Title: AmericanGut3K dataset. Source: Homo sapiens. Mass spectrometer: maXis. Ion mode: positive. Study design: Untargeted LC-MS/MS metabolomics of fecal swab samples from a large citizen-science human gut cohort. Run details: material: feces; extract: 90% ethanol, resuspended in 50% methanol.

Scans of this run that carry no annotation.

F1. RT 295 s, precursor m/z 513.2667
145.100  7
160.977  6
185.010  7
231.059  6
240.869  6
262.128  6
332.926  8
335.073  7
376.108  7
389.215  6
415.128  8
455.193  7
475.125  7
497.309  7
501.769  7
510.301  8
511.285  10
513.266  100

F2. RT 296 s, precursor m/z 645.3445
95.087  9
165.036  3
180.104  4
216.130  3
217.110  4
229.160  4
278.163  5
329.122  5
354.179  3
367.145  5
371.219  4
385.278  4
406.215  3
447.271  4
473.792  5
578.827  4
601.048  4
645.348  100

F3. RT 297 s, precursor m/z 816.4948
177.115  8
197.114  16
198.982  7
215.127  100
259.154  20
260.163  7
263.028  8
327.085  11
347.205  8
348.163  11
389.224  8
435.283  9
517.297  11
637.917  10
755.274  9
756.919  7
808.727  8
816.495  59

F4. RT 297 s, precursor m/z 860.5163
89.058  7
95.048  6
125.095  7
197.116  8
215.127  100
303.181  19
304.190  8
403.124  9
431.500  8
447.289  6
483.086  7
601.765  8
617.280  8
737.402  8
826.495  9
833.280  6
858.318  12
860.523  47

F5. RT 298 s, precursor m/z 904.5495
113.058  9
125.094  10
133.087  12
163.058  8
215.128  100
216.130  10
259.154  21
303.032  9
303.181  10
391.238  8
435.257  8
436.183  11
533.001  8
647.096  8
695.014  9
822.126  8
824.651  8
904.551  50

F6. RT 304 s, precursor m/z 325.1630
109.032  8
109.100  7
123.000  6
123.115  13
141.133  6
143.088  9
171.013  7
197.030  5
205.114  8
207.143  7
251.113  6
280.930  5
307.162  10
317.211  8
323.146  12
323.178  21
323.248  6
325.164  100

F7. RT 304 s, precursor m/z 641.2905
194.055  7
229.941  9
240.095  6
297.200  8
301.193  6
311.162  8
338.915  8
343.100  12
343.132  100
344.139  14
455.079  7
501.320  7
536.285  8
553.293  7
567.754  7
615.226  8
621.383  7
634.353  9

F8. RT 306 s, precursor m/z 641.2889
79.057  6
87.048  5
93.068  5
109.100  7
224.263  8
272.991  6
299.161  5
323.152  6
334.079  5
343.131  100
344.133  13
380.034  5
393.204  13
488.228  8
490.748  6
563.332  8
586.727  8
641.286  10

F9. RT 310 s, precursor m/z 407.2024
95.085  7
107.087  7
121.066  10
135.115  10
165.127  6
177.003  9
209.101  9
227.144  7
265.193  11
287.103  7
287.168  11
295.075  7
345.144  8
347.183  17
349.207  11
371.843  7
405.193  7
407.205  100

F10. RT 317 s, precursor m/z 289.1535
102.050  9
116.072  13
143.095  5
195.077  6
210.218  7
210.918  5
230.209  17
246.047  6
271.121  6
283.082  12
289.155  100

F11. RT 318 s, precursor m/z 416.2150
107.086  3
119.085  100
120.088  10
129.058  2
135.079  13
136.084  3
147.065  4
281.137  4

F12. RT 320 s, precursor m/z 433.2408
107.087  5
119.085  100
120.088  8
133.061  6
135.080  27
136.084  5
258.998  6
281.139  16
282.138  5
341.128  4
369.138  5
387.156  10
405.160  7
406.162  5
415.213  29
416.215  8
423.178  14
428.177  6

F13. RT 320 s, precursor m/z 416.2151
91.037  2
107.084  2
119.085  100
120.088  12
133.063  2
135.079  17
136.082  4
416.214  4

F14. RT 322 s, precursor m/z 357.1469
81.068  6
110.072  7
110.109  5
117.068  4
135.118  5
169.157  5
246.101  5
262.991  5
275.178  6
314.154  3
323.219  4
332.196  8
332.309  5
337.233  9
355.247  4
355.330  4
357.145  100

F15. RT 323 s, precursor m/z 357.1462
81.070  8
83.083  8
99.109  6
106.072  6
115.076  9
138.099  6
165.083  7
175.149  7
219.013  11
223.123  12
276.138  10
296.226  9
313.180  9
315.182  14
324.241  6
341.257  7
355.240  13
357.148  100

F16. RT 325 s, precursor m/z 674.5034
117.097  58
175.135  41
185.159  48
204.840  59
235.965  39
239.182  42
291.213  67
301.207  43
357.143  43
358.152  48
359.140  100
413.212  39
491.709  49
570.666  40
614.559  42
657.481  39
672.377  39
674.513  96

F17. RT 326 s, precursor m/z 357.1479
85.060  9
91.052  8
92.056  8
94.071  7
133.064  9
155.055  9
185.026  7
313.178  13
314.190  18
322.234  5
323.236  8
332.172  8
333.197  7
355.246  7
357.147  100

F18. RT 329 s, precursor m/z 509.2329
122.108  6
123.119  7
147.116  7
156.974  6
190.176  7
247.160  5
270.158  6
318.217  6
329.171  8
357.252  7
389.201  8
406.230  7
449.220  12
450.218  7
462.090  6
499.671  8
507.277  8
509.237  100

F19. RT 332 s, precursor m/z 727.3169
131.082  12
169.103  20
177.112  10
225.162  16
226.164  11
227.193  10
272.179  10
285.184  13
371.164  17
515.145  11
607.280  15
665.317  22
666.319  12
667.305  20
691.421  15
724.321  18
725.325  34
727.321  100

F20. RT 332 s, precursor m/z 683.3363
118.086  10
131.078  13
282.198  8
357.151  94
358.142  14
371.126  9
371.164  100
372.160  29
375.154  10
381.184  9
392.166  10
421.206  9
441.224  15
503.248  8
563.280  9
571.582  9
668.300  11
681.307  8

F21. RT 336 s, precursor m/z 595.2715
89.061  7
95.090  7
98.983  13
117.067  8
118.083  6
147.079  5
193.110  5
197.128  6
256.177  5
274.191  5
355.183  5
360.708  7
407.763  8
475.229  8
535.247  13
536.255  7
592.385  7
595.276  100

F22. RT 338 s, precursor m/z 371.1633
75.027  6
91.056  6
98.982  5
107.085  5
117.036  7
119.082  5
130.076  6
186.028  6
197.070  6
251.071  6
274.117  5
306.156  4
328.206  12
329.208  6
346.218  9
347.206  8
348.219  8
371.163  100

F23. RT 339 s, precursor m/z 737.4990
89.059  2
120.080  3
267.111  3
297.193  2
371.160  3
401.163  2
417.223  5
435.161  2
538.306  4
549.919  2
619.284  3
643.037  2
657.309  4
679.294  6
699.299  2
734.358  6
735.527  3
737.503  100

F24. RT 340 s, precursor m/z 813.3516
131.085  13
145.100  15
169.122  20
183.047  10
211.102  10
215.128  20
265.166  10
311.196  14
511.266  11
638.826  10
693.291  31
751.338  17
752.343  19
753.335  23
754.330  10
810.502  15
811.374  34
813.352  100

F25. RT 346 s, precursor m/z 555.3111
91.052  7
133.105  8
135.081  8
157.079  8
201.150  7
245.136  10
257.199  12
297.179  10
375.216  7
411.308  8
437.245  8
473.355  12
495.252  15
498.208  10
520.338  8
552.348  8
553.302  12
555.309  100

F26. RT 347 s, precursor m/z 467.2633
131.066  9
145.078  7
207.074  8
222.049  7
276.112  8
297.118  8
324.079  8
371.164  16
385.178  14
419.183  14
433.200  9
437.146  8
437.183  11
442.228  8
444.185  11
451.339  8
465.302  18
467.267  100

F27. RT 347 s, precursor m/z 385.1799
93.071  7
109.099  7
157.028  9
171.013  7
189.162  5
231.096  6
241.053  7
245.227  7
283.171  8
339.309  6
342.213  7
343.211  6
360.230  13
385.178  100

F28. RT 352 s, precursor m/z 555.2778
81.034  8
125.075  8
133.098  14
171.149  9
178.130  12
179.136  8
278.090  8
317.885  9
435.240  13
436.237  8
451.287  9
495.251  37
496.185  12
496.255  11
497.276  8
512.330  12
553.299  20
555.281  100

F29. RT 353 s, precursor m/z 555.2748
85.098  9
133.098  13
146.092  14
149.131  14
177.111  10
281.250  9
337.852  8
379.170  9
435.228  19
488.174  8
495.258  8
495.533  9
512.331  11
521.986  11
524.351  11
553.248  15
553.300  20
555.276  100

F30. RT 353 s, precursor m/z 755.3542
119.085  10
131.084  8
157.099  8
256.158  6
395.219  5
453.258  7
575.276  6
577.291  6
633.317  8
634.318  6
635.304  9
693.346  13
695.328  21
699.378  5
751.354  5
751.397  6
753.365  56
755.350  100

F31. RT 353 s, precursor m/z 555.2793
119.083  9
133.087  18
135.118  12
147.974  11
177.112  22
221.127  10
270.211  9
291.235  8
382.164  11
385.739  10
429.289  17
437.255  10
473.349  11
495.259  33
509.841  12
512.319  12
553.317  13
555.282  100

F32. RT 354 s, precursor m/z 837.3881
120.087  16
154.086  19
171.110  16
199.147  17
224.150  15
262.179  20
294.148  14
597.303  24
657.328  14
737.507  26
779.377  14
781.354  17
810.263  16
834.433  14
834.465  14
834.976  14
835.467  14
837.391  100

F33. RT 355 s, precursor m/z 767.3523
147.080  5
158.101  5
168.098  5
211.149  6
285.840  6
467.244  10
527.254  7
528.273  6
587.284  11
647.297  7
647.325  11
707.320  23
708.338  8
727.324  5
763.345  5
764.355  6
765.510  5
767.348  100

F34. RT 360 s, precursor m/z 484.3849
83.082  9
85.105  5
89.059  20
99.117  5
132.985  5
133.085  31
134.087  5
177.108  25
229.215  6
283.179  8
327.202  32
328.212  6
379.303  10
401.174  5
467.355  100
468.360  20
469.367  6
484.389  68

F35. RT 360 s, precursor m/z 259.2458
90.054  3
212.234  9
230.247  100
231.250  19
240.231  58
241.239  15
259.245  74

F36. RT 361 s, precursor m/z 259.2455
90.054  3
212.237  25
230.248  100
231.251  15
232.253  2
240.231  50
241.235  16
259.246  40

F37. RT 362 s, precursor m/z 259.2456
212.236  7
213.241  5
230.247  100
231.250  9
232.260  2
240.231  39
241.234  15
256.774  2
259.249  32

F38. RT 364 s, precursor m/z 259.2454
212.236  9
230.247  100
231.251  8
240.231  38
241.237  6
259.246  24

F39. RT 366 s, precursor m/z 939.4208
89.063  9
157.101  9
200.158  9
235.106  11
385.177  15
439.774  9
519.276  15
579.259  11
579.302  16
639.314  13
645.449  9
759.340  9
879.386  15
879.414  17
880.394  10
881.409  13
933.525  10
939.419  100

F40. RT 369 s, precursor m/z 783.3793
89.058  7
146.089  6
228.184  10
312.214  6
483.277  8
541.306  6
543.293  23
603.308  8
661.364  10
662.370  7
663.338  12
721.376  14
723.361  33
724.352  8
779.384  13
780.385  18
781.394  52
783.379  100

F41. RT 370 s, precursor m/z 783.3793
232.127  7
281.225  6
484.257  6
543.294  9
603.276  9
603.311  13
604.316  11
661.349  8
663.354  15
664.336  7
721.378  23
723.360  26
724.354  9
779.348  8
780.384  10
781.403  43
781.499  17
783.377  100

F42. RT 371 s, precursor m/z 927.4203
121.100  3
129.071  3
183.116  3
221.128  4
305.221  6
507.264  5
745.381  4
747.362  4
807.383  7
808.386  4
865.412  3
867.398  9
868.407  7
923.438  4
923.579  3
924.521  3
925.450  23
927.420  100

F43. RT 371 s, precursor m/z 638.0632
89.059  46
133.084  100
166.090  24
177.112  30
188.107  15
247.207  17
289.191  16
291.232  17
307.852  21
333.213  28
359.197  17
507.269  17
634.773  17
635.337  16
635.445  16
636.068  27
636.423  31
638.055  51

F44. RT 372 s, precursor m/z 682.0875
85.100  16
89.060  32
121.063  19
133.084  45
146.093  11
155.101  13
177.112  43
188.102  10
209.119  9
221.135  18
243.122  9
276.156  10
451.227  11
676.741  16
679.470  31
680.099  46
680.435  54
682.086  100

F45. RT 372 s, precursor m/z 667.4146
85.099  17
89.058  65
117.090  19
121.062  19
133.086  84
144.076  21
165.089  13
177.114  48
221.138  22
254.140  16
276.151  15
291.231  27
309.197  15
451.229  19
660.082  18
665.422  39
665.755  48
667.408  100

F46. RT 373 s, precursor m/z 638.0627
89.058  51
133.085  87
144.078  19
177.114  58
188.103  17
221.140  19
232.133  19
291.229  18
309.183  17
407.206  23
451.229  21
495.259  23
630.400  22
632.383  18
635.346  17
636.076  35
636.415  20
638.060  100

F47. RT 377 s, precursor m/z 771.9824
87.043  6
89.058  23
121.064  7
131.069  8
133.085  41
177.111  24
221.140  10
243.152  8
247.205  16
265.167  9
291.232  11
451.233  6
760.469  8
760.979  6
768.515  6
768.986  100
769.487  89
769.989  47

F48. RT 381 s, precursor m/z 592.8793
85.100  12
89.058  42
121.064  15
133.085  40
165.090  9
177.111  38
199.125  12
221.140  12
243.152  9
247.204  12
291.228  12
521.296  9
584.368  34
584.868  19
585.375  12
590.404  12
590.903  13
592.881  100

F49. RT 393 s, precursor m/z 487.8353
85.099  27
87.042  21
89.060  100
131.072  18
133.086  75
166.093  17
177.116  25
188.105  20
210.115  23
232.131  22
247.210  13
257.247  20
289.172  13
359.213  19
384.736  13
395.224  22
395.730  14
479.821  21

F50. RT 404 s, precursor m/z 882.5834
133.086  7
216.181  7
247.203  15
248.213  7
291.232  13
292.238  7
315.171  8
459.368  7
472.169  8
487.345  7
819.440  10
823.404  9
829.478  9
879.466  9
879.563  9
880.517  10
880.912  7
882.586  100

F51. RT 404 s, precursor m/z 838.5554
89.060  38
133.084  41
279.165  20
291.238  20
340.218  21
475.343  20
477.340  28
539.333  23
599.362  26
659.387  42
757.413  29
779.414  43
780.430  32
834.618  20
835.475  58
836.448  49
836.932  23
838.559  100

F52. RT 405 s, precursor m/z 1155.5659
253.190  7
733.429  6
795.430  8
855.456  6
915.473  7
975.491  9
976.504  8
978.526  6
1035.516  14
1036.526  9
1093.550  14
1095.540  13
1096.547  8
1151.545  8
1151.603  16
1152.573  13
1153.568  23
1155.556  100

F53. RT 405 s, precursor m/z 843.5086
161.133  9
325.274  5
477.389  5
540.328  6
659.372  6
719.384  7
720.429  4
757.398  5
779.436  5
780.440  7
781.421  5
839.454  25
839.540  6
839.583  7
840.442  20
840.570  19
841.444  4
843.512  100

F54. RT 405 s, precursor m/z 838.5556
173.141  17
205.110  20
247.209  24
291.231  44
539.327  25
599.357  22
601.361  15
659.380  45
720.395  21
757.419  18
777.433  39
779.365  19
779.422  39
835.446  56
835.497  20
836.003  16
836.456  17
838.562  100

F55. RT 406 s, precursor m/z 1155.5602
171.118  4
183.119  7
197.127  5
225.161  5
616.396  6
675.388  6
795.430  8
855.440  4
915.468  12
975.504  9
1035.502  11
1036.511  7
1095.530  15
1096.539  8
1151.549  9
1152.582  5
1153.570  20
1155.566  100

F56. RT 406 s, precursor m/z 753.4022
177.114  3
213.165  3
295.692  2
453.294  4
513.313  9
573.336  6
574.355  3
631.381  3
633.358  6
693.384  10
694.384  7
750.399  3
750.448  2
750.494  7
751.309  3
751.426  15
751.514  11
753.404  100

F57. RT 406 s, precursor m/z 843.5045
133.085  6
184.074  4
539.338  4
599.343  5
606.370  4
611.347  5
659.379  10
720.395  5
779.412  8
780.426  16
833.200  4
839.437  34
839.573  15
840.444  33
840.554  13
841.451  9
841.549  5
843.509  100

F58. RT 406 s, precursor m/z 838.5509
117.067  15
163.151  18
211.145  15
291.232  15
479.309  25
539.325  19
597.366  16
599.357  21
657.380  16
660.377  14
720.400  18
779.424  46
780.427  15
834.628  14
835.467  46
835.624  14
836.445  32
838.557  100

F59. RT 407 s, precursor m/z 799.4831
124.940  4
135.075  5
248.209  5
551.267  5
621.447  4
679.370  5
700.849  4
703.920  5
713.383  8
730.344  4
767.891  5
777.684  4
795.440  7
795.543  52
796.542  56
797.471  4
797.543  16
799.484  100

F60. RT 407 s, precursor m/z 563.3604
85.102  15
89.060  11
133.084  15
177.111  9
178.116  5
221.113  4
276.154  7
323.231  4
333.184  5
345.246  5
377.230  5
445.228  5
552.369  15
552.862  13
553.372  7
560.881  15
561.388  16
563.362  100
